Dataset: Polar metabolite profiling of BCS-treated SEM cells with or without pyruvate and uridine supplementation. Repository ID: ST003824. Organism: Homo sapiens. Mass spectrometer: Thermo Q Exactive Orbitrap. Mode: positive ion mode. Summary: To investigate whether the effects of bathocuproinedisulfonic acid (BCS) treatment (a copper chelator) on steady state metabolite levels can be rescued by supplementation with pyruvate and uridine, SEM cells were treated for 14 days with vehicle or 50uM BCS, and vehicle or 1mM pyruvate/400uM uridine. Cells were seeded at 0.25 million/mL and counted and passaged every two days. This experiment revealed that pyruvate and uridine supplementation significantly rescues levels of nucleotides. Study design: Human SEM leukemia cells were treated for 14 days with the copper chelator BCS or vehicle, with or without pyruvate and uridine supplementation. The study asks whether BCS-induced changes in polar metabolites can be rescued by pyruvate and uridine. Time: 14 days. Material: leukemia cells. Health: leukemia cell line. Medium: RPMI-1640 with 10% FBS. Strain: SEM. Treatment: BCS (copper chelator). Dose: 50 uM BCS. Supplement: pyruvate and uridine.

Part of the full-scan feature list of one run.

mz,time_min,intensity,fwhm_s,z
290.145,11.49,9.8e4,12,-
426.005,11.49,7.9e4,15,-
263.087,11.49,5.0e4,12,-
112.039,11.49,4.9e4,52,-
262.138,11.49,3.7e4,8,-
141.066,11.49,3.6e4,45,-
232.042,11.51,3.9e4,40,-
484.275,11.54,6.5e4,14,-
242.641,11.56,4.2e5,14,2
618.193,11.56,1.1e5,34,-
618.068,11.56,9.6e4,34,-
188.175,11.59,4.2e5,43,-
645.127,11.59,1.6e5,14,1
146.165,11.59,1.5e5,40,-
243.964,11.59,8.5e4,11,-
648.130,11.59,6.4e4,12,-
142.948,11.59,4.6e4,34,-
203.150,11.61,4.1e5,17,1
706.076,11.61,1.1e5,43,-
231.097,11.64,1.7e5,11,-
746.094,11.64,1.7e5,12,1
505.069,11.64,1.4e5,8,-
705.933,11.64,1.0e5,9,-
706.219,11.64,9.5e4,29,-
185.092,11.64,9.3e4,11,-
184.108,11.64,5.6e4,55,-
129.138,11.64,4.5e4,37,-
178.107,11.64,3.8e4,63,-
617.942,11.67,1.1e5,45,-
340.079,11.67,7.8e4,9,-
189.179,11.67,4.3e4,38,-
364.097,11.69,6.5e4,11,-
740.005,11.69,5.6e4,12,-
238.037,11.72,1.8e5,9,-
174.997,11.72,1.5e5,15,-
347.070,11.72,1.3e5,11,-
211.019,11.72,1.1e5,14,-
255.008,11.72,8.9e4,15,-
617.817,11.72,8.3e4,23,-
193.008,11.72,6.5e4,15,-
487.027,11.72,4.5e4,6,-
705.790,11.74,4.0e4,26,-
299.111,11.77,5.0e4,96,-
236.051,11.77,4.2e4,9,-
123.040,11.79,2.3e5,492,1
195.025,11.79,1.2e5,12,-
309.040,11.79,5.2e4,167,-
366.064,11.79,4.7e4,17,-
823.590,11.79,4.1e4,23,-
156.990,11.79,4.0e4,28,-
616.157,11.82,8.5e4,15,-
211.002,11.82,4.3e4,11,-
134.966,11.82,4.0e4,14,-
613.153,11.84,2.6e5,14,1
270.058,11.84,1.7e5,9,-
277.102,11.84,1.3e5,11,-
590.087,11.84,8.5e4,12,-
230.065,11.84,5.2e4,11,-
293.133,11.84,5.2e4,12,-
205.154,11.84,5.0e4,11,-
208.092,11.84,4.6e4,18,-
286.031,11.84,4.2e4,8,-
259.092,11.84,4.1e4,8,-
635.137,11.84,3.7e4,9,-
248.076,11.87,4.6e5,11,1
164.103,11.87,3.1e5,17,-
278.086,11.87,2.1e5,14,-
157.170,11.87,9.0e4,135,-
300.068,11.87,6.8e4,11,-
619.161,11.90,2.7e5,11,1
454.095,11.90,1.0e5,11,-
410.071,11.90,7.9e4,17,-
706.362,11.90,7.3e4,47,-
433.037,11.90,4.4e4,11,-
427.085,11.90,4.3e4,17,-
641.145,11.90,4.1e4,6,-
319.075,11.92,4.9e5,11,1
428.082,11.92,1.9e5,14,1
322.075,11.92,1.6e5,12,-
263.087,11.95,2.4e5,12,1
142.938,11.95,1.3e5,12,-
245.076,11.95,1.0e5,12,-
164.920,11.95,6.1e4,12,-
249.071,11.97,1.6e5,12,-
830.419,11.97,5.7e4,14,-
262.887,11.97,4.4e4,8,-
296.044,11.97,3.9e4,54,-
621.438,12.00,7.2e4,21,2
215.081,12.00,5.8e4,11,-
621.188,12.00,4.5e4,48,-
710.071,12.05,3.0e5,48,-
506.958,12.05,2.5e5,29,-
364.097,12.05,1.2e5,12,-
990.909,12.05,9.0e4,9,-
97.027,12.05,6.3e4,17,-
561.965,12.05,4.8e4,21,-
340.061,12.05,4.7e4,11,-
566.922,12.05,3.8e4,20,-
547.972,12.07,5.1e5,17,1
444.029,12.07,4.0e5,18,1
